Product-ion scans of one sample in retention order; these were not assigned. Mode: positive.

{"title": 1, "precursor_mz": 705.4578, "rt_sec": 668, "mz": [638.4807, 638.4310, 637.4811, 637.4123, 517.3379, 430.9158, 362.9341, 323.1466, 298.0225, 297.1690, 294.9406, 259.1648, 253.1461, 237.1402, 226.9518, 216.9226, 191.0275, 163.0023, 158.9673, 136.0847, 135.0039, 79.0615], "rel_int": [19, 7, 56, 7, 7, 8, 11, 10, 9, 7, 8, 6, 7, 7, 100, 8, 9, 11, 8, 7, 9, 8]}

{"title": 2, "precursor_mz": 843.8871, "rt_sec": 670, "mz": [740.8209, 637.4829, 474.9334, 448.3057, 443.1858, 430.9174, 383.2034, 362.9258, 285.1794, 277.0965, 251.1734, 233.1692, 228.1348, 226.9486, 205.1445, 164.0783, 158.9656, 158.0953, 147.1052, 133.0891, 129.0947, 79.0604], "rel_int": [6, 9, 5, 6, 5, 9, 9, 13, 6, 6, 6, 8, 7, 100, 5, 7, 8, 7, 12, 6, 6, 6]}

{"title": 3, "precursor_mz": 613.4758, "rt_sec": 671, "mz": [613.4756, 438.3426, 321.2118, 312.1352, 309.1182, 303.0835, 295.1457, 284.2716, 284.2360, 283.2580, 270.9722, 261.0640, 253.0967, 196.1063, 163.1173, 153.0510, 135.0069], "rel_int": [100, 6, 5, 6, 5, 5, 8, 11, 5, 18, 16, 10, 5, 8, 5, 5, 19]}

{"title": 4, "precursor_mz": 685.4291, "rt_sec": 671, "mz": [685.4332, 682.3468, 619.5703, 615.4918, 614.4787, 521.3472, 464.2996, 405.2369, 397.1814, 337.1672, 300.9749, 283.1172, 279.1453, 274.1545, 270.9782, 226.9528, 198.0738, 186.0820, 157.1027, 149.0259, 135.0049, 123.0453], "rel_int": [100, 5, 5, 7, 8, 5, 5, 5, 5, 6, 5, 7, 6, 5, 7, 11, 6, 7, 5, 6, 10, 5]}

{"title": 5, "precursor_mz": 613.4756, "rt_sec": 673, "mz": [613.4788, 485.3696, 407.1469, 399.3696, 343.2229, 339.1817, 331.2266, 317.1698, 307.1053, 283.2601, 270.9786, 253.1433, 223.0943, 216.9253, 201.0761, 195.0965, 181.1027, 175.0449, 158.9692, 135.0056, 125.0620, 123.0453], "rel_int": [100, 3, 2, 2, 3, 3, 2, 2, 3, 4, 7, 3, 5, 4, 2, 7, 2, 3, 2, 13, 2, 5]}

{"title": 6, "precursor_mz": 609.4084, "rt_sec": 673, "mz": [529.5056, 503.3268, 389.2439, 363.1674, 336.9263, 331.2009, 321.1293, 291.2281, 283.2689, 277.1784, 275.1524, 271.1533, 270.9775, 269.1063, 263.2518, 247.1373, 245.2466, 226.9517, 200.9532, 193.0451, 155.1089, 91.9884], "rel_int": [13, 12, 13, 12, 16, 20, 12, 12, 15, 13, 12, 12, 100, 15, 19, 17, 14, 28, 41, 13, 13, 14]}

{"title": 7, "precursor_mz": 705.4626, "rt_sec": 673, "mz": [640.4933, 639.4889, 638.4817, 637.4794, 359.2473, 338.2696, 301.2077, 279.1221, 270.9753, 257.1337, 226.9517, 213.1127], "rel_int": [2, 12, 39, 100, 4, 2, 3, 2, 2, 2, 17, 2]}

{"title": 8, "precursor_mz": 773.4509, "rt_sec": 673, "mz": [711.6240, 639.4816, 638.4804, 637.4778, 637.3103, 537.4259, 431.9182, 367.0255, 362.9207, 359.2552, 357.2397, 337.2768, 227.9635, 226.9530, 213.1164, 211.0893, 193.1429, 177.1141, 163.0066, 159.1445, 158.9704, 147.1036], "rel_int": [2, 14, 49, 100, 2, 2, 3, 2, 5, 2, 3, 4, 2, 11, 5, 2, 2, 5, 2, 3, 3, 3]}

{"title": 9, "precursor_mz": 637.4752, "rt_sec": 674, "mz": [637.4741, 351.1662, 337.2765, 335.2532, 311.2953, 309.1273, 303.2238, 301.2148, 295.1497, 293.1364, 284.2680, 283.2597, 279.1958, 277.1736, 267.0944, 255.1141, 226.9545, 195.0743, 191.1255, 158.9671, 123.0470, 120.0072], "rel_int": [100, 5, 13, 15, 11, 7, 7, 12, 7, 5, 7, 17, 6, 5, 5, 5, 19, 5, 5, 20, 5, 5]}

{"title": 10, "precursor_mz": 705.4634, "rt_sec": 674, "mz": [640.4811, 639.4891, 638.4772, 637.4781, 637.3755, 359.2550, 357.2419, 337.2750, 301.2108, 226.9503, 181.0813, 159.1404, 158.9693, 90.9829], "rel_int": [2, 13, 40, 100, 3, 3, 3, 4, 2, 9, 3, 2, 4, 3]}

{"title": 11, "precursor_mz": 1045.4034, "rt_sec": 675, "mz": [722.8889, 637.4716, 498.8956, 430.9153, 429.0285, 415.2133, 388.2039, 363.9291, 362.9235, 295.9281, 294.9386, 227.9477, 226.9525, 158.9677], "rel_int": [3, 5, 3, 34, 3, 3, 3, 4, 52, 3, 21, 4, 100, 7]}

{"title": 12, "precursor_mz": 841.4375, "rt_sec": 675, "mz": [737.4316, 638.4797, 637.4774, 430.9093, 409.7653, 362.9211, 353.1958, 345.1850, 294.9422, 273.0663, 251.1753, 247.1943, 229.0056, 226.9504, 221.1396, 217.1816, 195.0995, 191.1272, 158.9656, 147.1030, 117.0939, 90.9803], "rel_int": [2, 3, 5, 8, 2, 6, 4, 2, 4, 2, 2, 2, 3, 100, 2, 2, 3, 3, 92, 2, 3, 25]}

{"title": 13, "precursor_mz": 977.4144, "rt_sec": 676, "mz": [888.8778, 637.4838, 374.2004, 364.9689, 362.9301, 325.1626, 293.1303, 291.0671, 288.9499, 270.9778, 227.9523, 226.9516, 226.9109, 205.1468, 198.9536, 158.9637], "rel_int": [2, 3, 2, 2, 11, 2, 3, 2, 2, 2, 7, 100, 3, 3, 2, 14]}

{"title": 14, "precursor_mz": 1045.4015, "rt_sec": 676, "mz": [637.4791, 538.8626, 474.9342, 430.9159, 362.9248, 297.0029, 296.9405, 294.9382, 270.9743, 237.1099, 226.9518, 195.1038, 172.9848, 162.0518, 158.9657], "rel_int": [6, 3, 4, 16, 28, 5, 4, 16, 7, 5, 100, 3, 3, 3, 5]}

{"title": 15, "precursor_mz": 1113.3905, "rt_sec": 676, "mz": [792.8202, 502.9524, 499.9063, 498.8954, 493.1926, 466.1268, 431.9232, 430.9111, 417.1608, 362.9291, 311.1781, 294.9509, 227.9497, 226.9517, 187.0399, 143.0095], "rel_int": [6, 5, 5, 17, 6, 5, 7, 28, 5, 63, 6, 6, 8, 100, 6, 5]}

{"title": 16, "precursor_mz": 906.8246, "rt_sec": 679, "mz": [904.6404, 783.6111, 751.8383, 638.4872, 638.1790, 637.4810, 621.4234, 566.8948, 498.9105, 461.3489, 431.9128, 430.9045, 362.9212, 323.0518, 294.9387, 247.1765, 233.1604, 226.9524, 219.1711, 215.1517, 203.1667, 195.1024], "rel_int": [5, 5, 5, 7, 6, 10, 6, 13, 9, 5, 6, 8, 6, 5, 49, 5, 5, 100, 5, 6, 7, 5]}

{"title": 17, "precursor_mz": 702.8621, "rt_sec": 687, "mz": [700.5701, 681.4341, 637.4752, 635.4280, 430.9172, 391.1989, 362.9264, 362.8989, 317.2063, 311.1641, 294.9498, 230.9682, 229.0055, 228.9584, 226.9547, 213.9552, 196.1135, 186.9637, 172.1216, 163.1151, 158.9684, 152.0478], "rel_int": [3, 4, 7, 4, 5, 4, 10, 6, 3, 5, 6, 4, 3, 4, 100, 3, 4, 3, 4, 4, 12, 4]}

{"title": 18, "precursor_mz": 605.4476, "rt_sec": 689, "mz": [605.4515, 373.1223, 337.1649, 333.1999, 314.2127, 293.1337, 285.1295, 253.1398, 247.0502, 200.9521, 177.1278, 137.1045, 135.0786, 134.0174], "rel_int": [100, 7, 6, 5, 8, 8, 6, 5, 6, 11, 6, 6, 5, 5]}

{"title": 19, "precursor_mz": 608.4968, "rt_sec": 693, "mz": [608.5003, 606.4756, 605.4506, 447.2946, 333.0655, 328.2617, 319.0480, 306.2784, 303.2434, 283.2671, 277.1822, 270.9782, 251.0972, 226.9555, 200.9523, 183.1013, 181.0889, 165.0504, 158.9590, 135.0052, 123.0459], "rel_int": [100, 14, 11, 9, 5, 5, 5, 10, 5, 12, 5, 20, 5, 11, 15, 5, 10, 5, 5, 20, 10]}

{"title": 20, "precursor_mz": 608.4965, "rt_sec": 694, "mz": [608.4949, 606.4705, 605.4455, 350.2018, 328.2642, 306.2732, 283.2699, 270.9791, 266.9820, 255.1514, 226.9533, 225.0400, 205.0905, 202.9961, 201.0841, 200.9546, 195.1057, 193.0892, 158.1320, 135.0063, 134.0235, 123.0463], "rel_int": [100, 5, 8, 5, 9, 9, 7, 23, 4, 7, 13, 4, 4, 5, 4, 10, 4, 5, 4, 29, 7, 5]}

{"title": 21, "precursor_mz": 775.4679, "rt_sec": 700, "mz": [773.6575, 641.5233, 640.5005, 639.4975, 544.7714, 512.3601, 503.0338, 439.2224, 397.1856, 395.2465, 389.2449, 381.1871, 368.0305, 333.1264, 329.2028, 265.2044, 261.1025, 251.1175, 226.9499, 179.0712, 117.0962, 89.0025], "rel_int": [6, 15, 56, 100, 6, 6, 7, 6, 7, 7, 7, 7, 6, 8, 8, 6, 6, 6, 21, 10, 8, 6]}

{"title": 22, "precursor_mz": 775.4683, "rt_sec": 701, "mz": [771.6307, 710.5302, 641.5046, 640.4952, 639.4979, 637.0787, 601.4974, 502.0006, 367.0374, 321.1387, 314.1172, 303.2037, 301.0332, 270.9785, 226.9572, 222.1634, 215.0799, 210.0848, 208.0970, 191.0303, 158.9664, 115.1159], "rel_int": [4, 6, 19, 34, 100, 5, 4, 5, 4, 4, 4, 4, 4, 5, 6, 4, 5, 4, 4, 4, 5, 4]}

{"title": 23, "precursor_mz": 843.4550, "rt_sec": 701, "mz": [841.7770, 709.5518, 639.4939, 638.7949, 473.3110, 423.1827, 384.1406, 329.1949, 273.1346, 270.9897, 269.1382, 251.1772, 227.9548, 226.9532, 221.1150, 219.1272, 196.0746, 163.0006, 158.9677, 126.0275, 101.0953, 90.9830], "rel_int": [4, 3, 6, 3, 3, 3, 4, 4, 4, 3, 3, 4, 8, 100, 3, 3, 5, 3, 55, 3, 4, 12]}

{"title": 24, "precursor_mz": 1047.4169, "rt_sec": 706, "mz": [735.4021, 676.9761, 555.9972, 431.9095, 430.9103, 428.1991, 427.2287, 385.2931, 381.2259, 362.9214, 309.1330, 294.9371, 267.1289, 226.9521, 158.9691, 145.1264], "rel_int": [5, 4, 7, 4, 44, 5, 4, 5, 7, 88, 6, 23, 5, 100, 7, 5]}

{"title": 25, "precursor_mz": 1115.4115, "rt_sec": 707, "mz": [917.6423, 673.4124, 498.8970, 431.9035, 430.9145, 362.9254, 357.1013, 298.9599, 294.9261, 226.9501, 158.9639], "rel_int": [6, 7, 8, 8, 39, 61, 6, 6, 8, 100, 8]}

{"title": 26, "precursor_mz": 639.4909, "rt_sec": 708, "mz": [639.4865, 395.1876, 371.0679, 365.1431, 359.2510, 338.2783, 337.2711, 311.2940, 309.1189, 295.1469, 283.2586, 255.0792, 254.1401, 253.1280, 249.1020, 237.1044, 195.1029, 177.1129, 169.0444, 162.9081, 123.0849, 111.0788], "rel_int": [100, 3, 3, 3, 6, 4, 20, 4, 4, 4, 13, 3, 4, 3, 3, 4, 4, 3, 3, 4, 3, 3]}

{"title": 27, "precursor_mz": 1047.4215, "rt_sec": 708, "mz": [796.0390, 619.3243, 475.2457, 430.9073, 429.2293, 385.1729, 362.9196, 359.0544, 313.1930, 294.9355, 227.9444, 226.9519, 226.8814, 158.9674], "rel_int": [6, 6, 6, 47, 7, 7, 52, 7, 7, 23, 6, 100, 6, 10]}

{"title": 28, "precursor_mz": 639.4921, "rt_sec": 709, "mz": [639.4879, 621.4067, 360.2567, 359.2516, 338.2690, 337.2650, 331.1861, 311.2884, 309.1368, 303.2338, 297.1547, 295.1503, 283.2569, 250.1196, 221.1065, 221.0584, 211.0922, 202.1174, 181.0852, 164.0833, 143.0911, 101.0636], "rel_int": [100, 2, 3, 7, 3, 12, 2, 2, 2, 2, 2, 3, 7, 2, 2, 2, 3, 2, 2, 2, 2, 2]}

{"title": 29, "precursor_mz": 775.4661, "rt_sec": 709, "mz": [773.6525, 642.4893, 641.4944, 640.4941, 639.4879, 459.3257, 359.2518, 337.2650, 335.3234, 323.2035, 303.2215, 294.1779, 237.1160, 191.1189, 191.0642, 162.9972, 162.0491, 161.0247, 158.9665, 145.1232, 115.1178], "rel_int": [4, 2, 13, 39, 100, 3, 3, 4, 2, 2, 4, 3, 4, 2, 3, 6, 2, 4, 2, 3, 2]}

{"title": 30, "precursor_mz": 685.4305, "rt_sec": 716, "mz": [685.4276, 683.5491, 683.3528, 616.4886, 615.4801, 435.2017, 421.2310, 419.1651, 409.1388, 369.1803, 343.1011, 325.1606, 293.1375, 247.1266, 226.9488, 203.0298, 201.1306, 193.0837, 163.0379, 155.0714, 123.0419, 90.9827], "rel_int": [100, 2, 1, 1, 2, 1, 1, 1, 1, 1, 1, 1, 1, 1, 2, 1, 1, 2, 1, 1, 1, 1]}

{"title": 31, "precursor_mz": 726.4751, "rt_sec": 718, "mz": [687.4282, 686.4337, 685.4290, 685.3426], "rel_int": [10, 41, 100, 2]}

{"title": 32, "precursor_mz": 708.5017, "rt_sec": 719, "mz": [665.4740, 664.4445, 663.4532, 642.5080, 641.5085, 641.4717, 640.5020, 639.4877, 608.3850, 607.3799, 553.3237, 552.3215, 551.3209, 496.2578, 495.2580, 439.1952, 359.2518, 337.2746, 335.2569, 310.1662, 303.2281, 123.0436], "rel_int": [3, 21, 17, 3, 7, 3, 33, 100, 20, 24, 5, 16, 55, 5, 31, 5, 3, 4, 4, 4, 4, 4]}

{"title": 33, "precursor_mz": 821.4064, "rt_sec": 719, "mz": [772.3063, 687.4329, 686.4287, 685.4305, 640.4901, 614.2924, 571.4550, 407.2203, 406.2138, 366.9448, 340.8789, 327.2084, 295.1534, 285.0139, 226.9473, 225.1085, 205.0464, 191.1232, 186.1272, 176.0647, 161.1411, 125.0264], "rel_int": [7, 15, 59, 100, 8, 6, 8, 7, 6, 7, 6, 6, 6, 6, 14, 6, 8, 7, 6, 8, 7, 8]}

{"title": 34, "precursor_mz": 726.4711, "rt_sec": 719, "mz": [687.4337, 686.4314, 685.4286], "rel_int": [11, 45, 100]}

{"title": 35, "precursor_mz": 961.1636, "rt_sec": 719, "mz": [959.5059, 708.4968, 685.4343, 524.0174, 362.9186, 343.2297, 301.1565, 299.1435, 298.9688, 298.3409, 298.0170, 297.1381, 297.0979, 296.2564, 296.1449, 296.1108, 295.1468, 294.9349, 293.1473, 233.1732, 226.9494, 180.0726], "rel_int": [5, 4, 5, 4, 5, 5, 5, 5, 6, 4, 5, 13, 6, 5, 23, 7, 100, 18, 8, 5, 54, 5]}

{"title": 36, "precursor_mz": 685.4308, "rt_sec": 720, "mz": [685.4276], "rel_int": [100]}

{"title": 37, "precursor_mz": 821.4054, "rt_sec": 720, "mz": [784.4641, 687.4442, 687.3820, 686.4277, 685.4279, 685.2726, 676.9386, 583.3825, 505.3485, 441.2625, 431.2515, 386.1544, 351.2149, 293.1309, 226.9422, 179.1183, 177.1126, 166.0856, 158.9663, 132.9962], "rel_int": [5, 23, 7, 46, 100, 5, 6, 5, 5, 5, 6, 5, 6, 6, 5, 7, 5, 5, 15, 10]}

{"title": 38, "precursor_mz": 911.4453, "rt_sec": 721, "mz": [777.1899, 685.4186, 640.4828, 639.4951, 566.8995, 565.3430, 488.3144, 477.1947, 432.9214, 430.9148, 362.9181, 295.1451, 294.9406, 252.1274, 251.1224, 249.1146, 247.0584, 226.9497, 158.9660, 125.0610, 103.0785, 90.9821], "rel_int": [3, 5, 6, 7, 4, 3, 3, 3, 4, 3, 8, 6, 17, 4, 37, 7, 4, 100, 22, 4, 4, 4]}

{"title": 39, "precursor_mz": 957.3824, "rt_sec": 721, "mz": [796.5309, 686.4366, 685.4254, 462.1786, 311.0254, 296.1515, 295.1506, 294.1365, 293.1711, 293.1326, 292.1840, 291.1596, 291.1148, 270.9794, 247.0506, 237.1102, 228.9530, 227.9588, 226.9512, 195.0948, 195.0810, 158.9655], "rel_int": [4, 5, 13, 5, 4, 22, 78, 8, 11, 22, 8, 6, 5, 10, 5, 6, 5, 4, 100, 6, 5, 12]}

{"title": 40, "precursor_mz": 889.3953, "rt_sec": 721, "mz": [853.2202, 685.4126, 521.4083, 343.0354, 311.0909, 293.1425, 238.9742, 231.2459, 229.1346, 226.9503, 221.1048, 216.9189, 205.0366, 197.0769, 158.9630, 157.9596, 134.0147, 90.9818], "rel_int": [5, 10, 5, 5, 5, 7, 4, 6, 5, 100, 6, 5, 5, 6, 41, 4, 5, 10]}

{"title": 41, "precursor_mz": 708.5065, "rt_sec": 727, "mz": [665.4596, 664.4500, 663.4457, 641.4786, 640.4840, 639.4946, 609.3674, 608.3760, 607.3884, 552.3282, 551.3220, 496.2610, 495.2589, 440.2036, 299.9718, 270.9782, 255.0580, 230.9835, 226.9444, 191.1298, 162.9967, 137.0547], "rel_int": [8, 24, 47, 9, 15, 30, 10, 31, 70, 26, 100, 34, 77, 18, 8, 10, 8, 8, 9, 9, 10, 8]}

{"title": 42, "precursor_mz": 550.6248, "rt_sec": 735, "mz": [550.6210, 548.6009, 481.2088, 437.2675, 413.2307, 396.1656, 377.1668, 349.2139, 347.1798, 323.1504, 305.2034, 298.3386, 281.1283, 237.1124, 211.0944, 205.0886, 193.0858, 176.0630, 147.0837, 140.0818, 135.0066, 90.9701], "rel_int": [100, 4, 3, 4, 3, 3, 3, 3, 3, 6, 3, 16, 5, 3, 4, 3, 3, 4, 3, 3, 5, 3]}

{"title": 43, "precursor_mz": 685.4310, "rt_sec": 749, "mz": [685.4308, 683.6312, 683.3550, 682.3284, 616.4946, 615.4929, 481.1201, 412.8002, 409.1717, 381.1833, 309.0923, 304.9547, 237.1112, 226.9463, 215.1008, 197.0891, 165.0952, 158.9636, 153.0117, 135.0071, 134.0197, 123.0423], "rel_int": [100, 6, 3, 4, 3, 4, 3, 2, 3, 3, 3, 2, 4, 3, 3, 3, 3, 3, 3, 4, 3, 3]}

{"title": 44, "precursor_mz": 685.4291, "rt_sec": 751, "mz": [685.4345, 683.6248, 616.4990, 559.3539, 551.3091, 427.3421, 412.1208, 359.2564, 344.2225, 337.1524, 335.1888, 291.1139, 285.0503, 270.9906, 251.1089, 251.0839, 226.9507, 193.0845, 181.0880, 179.0966, 177.0909, 123.0443], "rel_int": [100, 7, 6, 3, 3, 4, 4, 3, 4, 5, 3, 4, 3, 4, 5, 4, 6, 3, 4, 3, 4, 6]}

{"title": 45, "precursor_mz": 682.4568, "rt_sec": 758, "mz": [665.4417, 663.4476, 616.4861, 615.4839, 607.4105, 390.9525, 367.2148, 365.1743, 337.2016, 325.1613, 323.1369, 310.0181, 302.7046, 288.0866, 277.1447, 270.9739, 249.0956, 235.1341, 226.9549, 199.1005, 175.0387, 90.9829], "rel_int": [33, 47, 43, 50, 33, 37, 43, 42, 36, 56, 47, 37, 40, 39, 35, 95, 40, 38, 100, 57, 35, 34]}

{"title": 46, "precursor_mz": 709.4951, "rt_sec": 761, "mz": [707.4633, 643.5079, 642.5079, 641.5112, 639.4930, 607.3828, 552.3444, 489.3094, 369.1046, 351.1729, 325.2042, 323.2175, 311.1429, 300.9641, 282.1347, 277.2148, 237.0907, 226.9541, 211.0809, 185.0627, 159.0457, 135.0089], "rel_int": [7, 14, 39, 100, 8, 18, 6, 6, 7, 9, 6, 8, 6, 6, 6, 7, 6, 7, 6, 6, 7, 6]}

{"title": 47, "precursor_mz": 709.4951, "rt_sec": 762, "mz": [707.4994, 644.5150, 643.5189, 642.5161, 641.5109, 641.4268, 639.5101, 607.3975, 551.3300, 495.2619, 387.1561, 361.2686, 340.2934, 339.2940, 337.1548, 295.1454, 261.0814, 238.1082, 232.0984, 176.0414, 137.0429, 90.9824], "rel_int": [4, 6, 13, 38, 100, 3, 4, 6, 4, 5, 3, 7, 3, 5, 4, 5, 3, 3, 5, 3, 3, 4]}

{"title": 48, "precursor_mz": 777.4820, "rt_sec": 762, "mz": [712.5363, 691.5997, 643.5117, 642.5064, 641.5076, 449.2408, 437.1836, 421.1772, 403.2536, 397.1691, 361.2720, 359.2505, 226.9460, 175.1344, 175.0424, 174.9944, 173.0205, 162.9955, 158.9675, 145.1264, 117.0980, 90.9815], "rel_int": [9, 6, 10, 48, 100, 7, 9, 9, 6, 7, 7, 11, 7, 8, 6, 6, 6, 12, 10, 8, 10, 7]}

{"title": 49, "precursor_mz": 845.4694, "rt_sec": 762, "mz": [730.9805, 711.5426, 707.5308, 641.5321, 616.8071, 573.4930, 509.3135, 489.2002, 409.2145, 298.9780, 267.1182, 243.1198, 228.9603, 227.9532, 226.9516, 193.0975, 158.9656, 156.9922, 137.0640, 123.0445, 99.0457, 90.9821], "rel_int": [5, 5, 5, 6, 8, 5, 4, 5, 5, 7, 5, 6, 6, 13, 100, 4, 78, 5, 5, 5, 4, 16]}

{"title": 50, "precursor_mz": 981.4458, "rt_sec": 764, "mz": [649.2980, 553.3136, 551.3232, 495.3268, 460.0067, 366.9612, 362.9257, 361.1198, 295.9436, 294.9389, 270.9817, 229.0104, 227.9541, 226.9524, 204.0640, 160.9691, 158.9671, 90.9798, 61.9169], "rel_int": [3, 3, 3, 4, 3, 3, 16, 3, 3, 3, 3, 3, 9, 100, 3, 4, 15, 3, 3]}

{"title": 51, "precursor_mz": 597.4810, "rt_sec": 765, "mz": [597.4818, 553.4208, 393.2525, 359.2445, 353.1685, 341.1923, 323.1519, 295.1473, 259.2015, 191.0293, 181.0826, 179.1063], "rel_int": [100, 3, 3, 3, 3, 3, 4, 5, 3, 3, 4, 4]}

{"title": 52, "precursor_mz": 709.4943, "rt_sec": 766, "mz": [643.5151, 642.5143, 641.5099, 361.2681, 359.2642, 339.2881, 303.2289, 90.9822], "rel_int": [13, 43, 100, 2, 3, 4, 2, 4]}

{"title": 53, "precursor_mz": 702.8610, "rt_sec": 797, "mz": [430.9122, 363.9221, 362.9234, 294.9370, 227.9566, 226.9509, 158.9664, 90.9800], "rel_int": [10, 3, 18, 6, 3, 100, 16, 3]}

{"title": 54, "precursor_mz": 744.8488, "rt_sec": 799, "mz": [696.1267, 674.7979, 594.8019, 539.2694, 472.9186, 430.8970, 410.8831, 408.8385, 404.9127, 362.9023, 336.9274, 336.8882, 280.8951, 270.9860, 268.9707, 226.9529, 209.1213, 200.9522, 193.0866, 174.0327, 159.9805, 158.9671], "rel_int": [9, 8, 5, 5, 7, 5, 6, 5, 16, 5, 36, 7, 6, 8, 5, 37, 6, 100, 5, 6, 5, 12]}

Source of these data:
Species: Mus musculus
Mass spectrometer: maXis 4G
Preparation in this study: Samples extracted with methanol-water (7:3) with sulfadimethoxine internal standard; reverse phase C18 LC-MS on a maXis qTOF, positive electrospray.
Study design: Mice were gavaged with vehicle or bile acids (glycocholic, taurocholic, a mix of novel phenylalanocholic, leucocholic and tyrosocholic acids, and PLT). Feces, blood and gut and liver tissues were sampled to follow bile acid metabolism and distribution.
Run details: material: feces; extract: methanol-water (7:3); time: time point 3; treatment: glycocholic acid gavage
Dataset: Bile acids gavage experiment
